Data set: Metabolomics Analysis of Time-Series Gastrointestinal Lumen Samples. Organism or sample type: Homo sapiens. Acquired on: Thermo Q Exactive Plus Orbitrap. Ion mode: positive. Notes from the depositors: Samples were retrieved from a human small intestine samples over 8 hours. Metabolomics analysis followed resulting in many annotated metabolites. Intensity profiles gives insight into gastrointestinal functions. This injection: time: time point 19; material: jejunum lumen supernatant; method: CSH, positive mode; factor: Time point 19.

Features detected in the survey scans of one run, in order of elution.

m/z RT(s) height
431.2400 489 1.1e5
431.9190 489 8.7e4
268.2280 489 8.4e4
649.5197 490 3.5e5
369.3529 490 2.8e5
672.5954 490 1.6e5
196.2199 490 1.2e5
673.5985 490 1.2e5
215.1516 490 8.2e4
159.0272 491 1.2e5
602.8619 491 1.2e5
214.1510 492 4.1e5
304.2624 492 1.8e5
239.1495 492 8.8e4
214.1130 492 1.8e5
167.0347 492 9.1e4
140.9978 492 1.1e5
460.2715 492 8.3e4
196.1191 493 9.8e4
321.2610 494 1.1e5
125.9868 494 9.8e4
155.1549 494 8.6e4
140.9977 494 1.1e5
197.1682 494 1.0e5
214.0632 495 1.4e5
666.8387 495 1.3e5
198.1966 495 1.3e5
214.1208 496 1.2e5
196.1622 496 1.1e5
278.2492 496 9.3e4
297.2632 496 1.4e5
644.8506 496 1.0e5
1038.8438 496 9.0e4
214.1510 497 5.2e5
663.5356 497 2.1e5
214.0293 497 3.1e5
214.1096 497 2.6e5
792.6758 497 1.4e5
142.0044 498 3.8e5
341.3178 498 1.9e5
252.2331 498 8.5e4
196.1809 499 1.6e5
626.3510 499 1.3e5
198.1967 499 1.3e5
180.1027 499 1.2e5
319.2451 499 9.0e4
140.0688 499 1.1e5
128.9540 500 1.4e5
359.3286 500 1.2e5
264.9298 500 1.2e5
534.4538 500 9.9e4
734.8265 500 9.2e4
338.2679 500 8.9e4
718.8544 500 8.9e4
142.1596 501 1.2e5
492.8862 501 9.1e4
214.0679 501 1.8e5
214.1166 501 1.2e5
431.9190 502 1.2e5
268.2279 502 9.3e4
524.8456 503 1.4e5
198.9575 503 1.0e5
140.9977 503 9.7e4
750.5607 503 9.4e4
336.2313 503 9.3e4
161.0268 503 1.0e5
122.0969 503 9.5e4
602.8620 503 1.6e5
196.2220 503 8.9e4
624.8507 503 8.3e4
197.1682 504 1.0e5
157.9923 504 9.2e4
142.0044 504 4.2e5
214.1130 504 1.7e5
196.1201 504 1.1e5
155.1548 505 8.6e4
352.2473 505 1.6e5
847.2965 505 1.4e5
214.0641 505 1.3e5
142.1596 505 1.2e5
672.6288 505 1.1e5
600.8478 505 1.0e5
588.8212 505 1.0e5
489.8941 505 9.4e4
198.1968 506 1.3e5
196.1809 506 1.6e5
846.2956 506 1.3e5
210.0592 507 1.3e5
592.8341 507 8.3e4
252.2331 507 9.2e4
198.1775 508 3.2e5
160.0317 508 9.7e4
141.1392 508 1.1e5
200.9530 508 1.1e5
350.2318 508 9.9e4
908.7936 508 8.9e4
344.8673 508 8.4e4
913.7495 509 1.6e5
294.2441 509 1.5e5
284.9113 509 1.2e5
